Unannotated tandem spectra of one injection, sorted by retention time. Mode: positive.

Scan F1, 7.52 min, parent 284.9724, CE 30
strong (>30%): 57.071 66.998 104.993 120.967 136.940 163.824 179.991

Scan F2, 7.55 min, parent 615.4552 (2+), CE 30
strong (>30%): 89.060 133.086
medium (5-30%): 99.296 102.068 126.799 136.941 248.640 400.837 453.505 708.254 833.939 894.517 969.782 1039.691

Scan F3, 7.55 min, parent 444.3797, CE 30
strong (>30%): 59.061
weak (<5%): 276.773 341.770 438.179

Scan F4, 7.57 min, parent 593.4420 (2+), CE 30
strong (>30%): 89.060 92.077 133.086 177.113
medium (5-30%): 82.381 123.483 136.939 211.556 392.264 411.889 491.669 652.890

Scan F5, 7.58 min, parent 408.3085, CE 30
strong (>30%): 59.061 81.019 94.027 250.176
medium (5-30%): 53.069 67.916

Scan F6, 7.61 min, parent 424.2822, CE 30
strong (>30%): 59.061 68.062 88.089 88.113 89.060 92.076 135.025 201.879 307.846
medium (5-30%): 54.922 58.999

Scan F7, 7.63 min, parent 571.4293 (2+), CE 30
strong (>30%): 89.060 133.086
medium (5-30%): 85.102 88.112 92.079 94.270 98.558 177.111 182.672 248.042 433.868 445.505 488.871 554.555 789.013 1127.582

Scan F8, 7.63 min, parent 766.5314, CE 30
strong (>30%): 71.086 89.060 92.078 110.903 133.086 184.073 356.651 496.716

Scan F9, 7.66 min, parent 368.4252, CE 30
strong (>30%): 368.424
medium (5-30%): 58.065 59.061 92.075 92.081 101.060 104.993 129.055

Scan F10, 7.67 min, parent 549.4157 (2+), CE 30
strong (>30%): 89.060 133.086 136.940
medium (5-30%): 85.102 94.962 115.387 137.887 138.045 169.391 185.893 311.134 376.131 609.102 629.684 981.447

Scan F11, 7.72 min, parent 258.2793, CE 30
strong (>30%): 98.976 116.986
medium (5-30%): 58.066 92.078 114.983 117.022 134.997 140.002 158.012 158.973 175.985 176.023 176.983 177.044 177.981 256.263 258.279
weak (<5%): 194.993

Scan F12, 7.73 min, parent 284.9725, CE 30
strong (>30%): 61.921 95.086 97.102 104.993 106.888 109.102 120.967 147.943 266.213

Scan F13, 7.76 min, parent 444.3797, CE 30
strong (>30%): 59.061
medium (5-30%): 119.396 212.711 217.360 246.472
weak (<5%): 59.454 77.341 138.499 160.854 166.719 274.121

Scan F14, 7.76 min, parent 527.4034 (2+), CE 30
strong (>30%): 88.113 89.061 112.299 116.117 133.086 134.596 241.512 242.341 513.323 773.404 826.877
medium (5-30%): 113.098 157.326

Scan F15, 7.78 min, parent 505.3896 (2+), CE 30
strong (>30%): 89.060 133.086 507.327 547.416
medium (5-30%): 81.530 85.102 102.128 228.533 289.280 292.771 410.159 508.331 726.581

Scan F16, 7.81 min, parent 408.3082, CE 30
strong (>30%): 59.061 81.019 94.027 167.081 250.177 285.089
medium (5-30%): 68.953

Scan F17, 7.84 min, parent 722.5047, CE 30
strong (>30%): 72.911 89.061 92.078 126.046 133.086 184.075 448.112 492.508 619.381

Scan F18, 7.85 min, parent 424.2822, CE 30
strong (>30%): 59.061 88.113 92.076 92.080 279.983

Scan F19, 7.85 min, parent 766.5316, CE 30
strong (>30%): 89.060 146.050 217.799 457.741

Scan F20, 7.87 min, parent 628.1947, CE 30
strong (>30%): 73.048 79.002 92.078 102.918 136.940 261.911 264.944 285.009 299.061 337.267 355.070 359.027 463.952
medium (5-30%): 59.061

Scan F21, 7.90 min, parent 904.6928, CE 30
strong (>30%): 89.060 92.076 222.106 487.932 541.085 762.090 837.488
medium (5-30%): 67.038

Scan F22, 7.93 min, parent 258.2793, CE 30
strong (>30%): 98.976 116.986
medium (5-30%): 114.983 134.996 140.002 158.013 158.972 159.033 175.985 176.023 176.983 177.044 258.280
weak (<5%): 58.066 117.023 135.033 135.957 256.264

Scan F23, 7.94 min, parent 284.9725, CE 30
strong (>30%): 58.066 81.070 82.032 83.086 95.086 97.101 104.993 120.966 249.184
medium (5-30%): 59.061 90.999 207.051

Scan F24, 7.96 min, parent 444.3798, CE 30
strong (>30%): 59.061
weak (<5%): 104.993 114.906 308.102

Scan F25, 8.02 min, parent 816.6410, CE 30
strong (>30%): 89.060 184.073
medium (5-30%): 57.049 61.969 117.156 254.732 401.490

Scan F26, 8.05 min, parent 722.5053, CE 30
strong (>30%): 89.060 133.086 184.073 192.903 355.721 680.526

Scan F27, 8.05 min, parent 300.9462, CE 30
strong (>30%): 136.941 240.231
medium (5-30%): 53.061 59.061 84.989 102.908 124.943 134.134

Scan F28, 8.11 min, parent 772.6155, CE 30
strong (>30%): 89.060 184.073
medium (5-30%): 62.969 77.898 262.056 446.144 572.934 594.348 630.360 743.445

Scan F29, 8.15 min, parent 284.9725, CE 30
strong (>30%): 59.061 71.086 80.949 83.086 120.967 121.101 169.069 202.921

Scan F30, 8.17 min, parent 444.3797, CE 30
strong (>30%): 59.061
medium (5-30%): 50.989 92.077 136.829 278.846

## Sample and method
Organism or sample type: Homo sapiens
MS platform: Thermo Q Exactive Orbitrap
Material: cultured cells
Strain: mobilized peripheral blood CD34+ cells
This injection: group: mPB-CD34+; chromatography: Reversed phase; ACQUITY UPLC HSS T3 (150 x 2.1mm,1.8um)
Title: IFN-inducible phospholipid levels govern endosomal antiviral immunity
